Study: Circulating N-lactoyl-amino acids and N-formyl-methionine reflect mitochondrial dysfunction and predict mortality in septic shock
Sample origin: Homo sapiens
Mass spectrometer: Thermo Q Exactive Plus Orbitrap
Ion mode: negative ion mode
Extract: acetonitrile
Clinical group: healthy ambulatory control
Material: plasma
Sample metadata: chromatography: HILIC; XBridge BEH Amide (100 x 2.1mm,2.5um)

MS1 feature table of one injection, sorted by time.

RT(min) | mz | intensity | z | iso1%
1.49 | 243.197 | 3.9e5 | - | -
1.49 | 159.118 | 3.4e5 | - | -
1.49 | 852.614 | 3.3e5 | 1 | 64
1.49 | 824.581 | 3.1e5 | - | -
1.49 | 847.561 | 2.6e5 | - | -
1.49 | 149.134 | 2.6e5 | - | -
1.49 | 850.599 | 2.1e5 | - | -
1.49 | 851.597 | 2.0e5 | - | -
1.49 | 849.577 | 1.5e5 | - | -
1.49 | 291.197 | 1.5e5 | - | -
1.49 | 217.087 | 1.0e5 | - | -
1.49 | 225.077 | 1.0e5 | - | -
1.49 | 313.120 | 9.9e4 | - | -
1.49 | 854.588 | 9.4e4 | - | -
1.49 | 232.059 | 8.4e4 | - | -
1.49 | 85.066 | 5.9e4 | - | -
1.49 | 218.013 | 5.9e4 | - | -
1.49 | 261.077 | 5.7e4 | - | -
1.49 | 547.437 | 5.0e4 | - | -
1.51 | 257.046 | 7.5e5 | 1 | 14
1.51 | 236.106 | 7.4e5 | 1 | 15
1.51 | 221.155 | 6.7e5 | 1 | 14
1.51 | 838.561 | 5.6e5 | 1 | 45
1.51 | 823.562 | 5.0e5 | - | -
1.51 | 157.123 | 5.0e5 | - | -
1.51 | 165.067 | 3.6e5 | - | -
1.51 | 209.118 | 3.4e5 | - | -
1.51 | 237.077 | 2.9e5 | - | -
1.51 | 309.171 | 2.9e5 | 1 | 18
1.51 | 825.580 | 2.7e5 | - | -
1.51 | 826.598 | 2.3e5 | - | -
1.51 | 220.147 | 2.2e5 | - | -
1.51 | 214.088 | 1.9e5 | - | -
1.51 | 331.192 | 1.8e5 | - | -
1.51 | 574.456 | 1.8e5 | - | -
1.51 | 287.223 | 1.6e5 | - | -
1.51 | 404.208 | 1.5e5 | - | -
1.51 | 93.401 | 1.4e5 | - | -
1.51 | 155.083 | 1.4e5 | - | -
1.51 | 473.364 | 1.2e5 | - | -
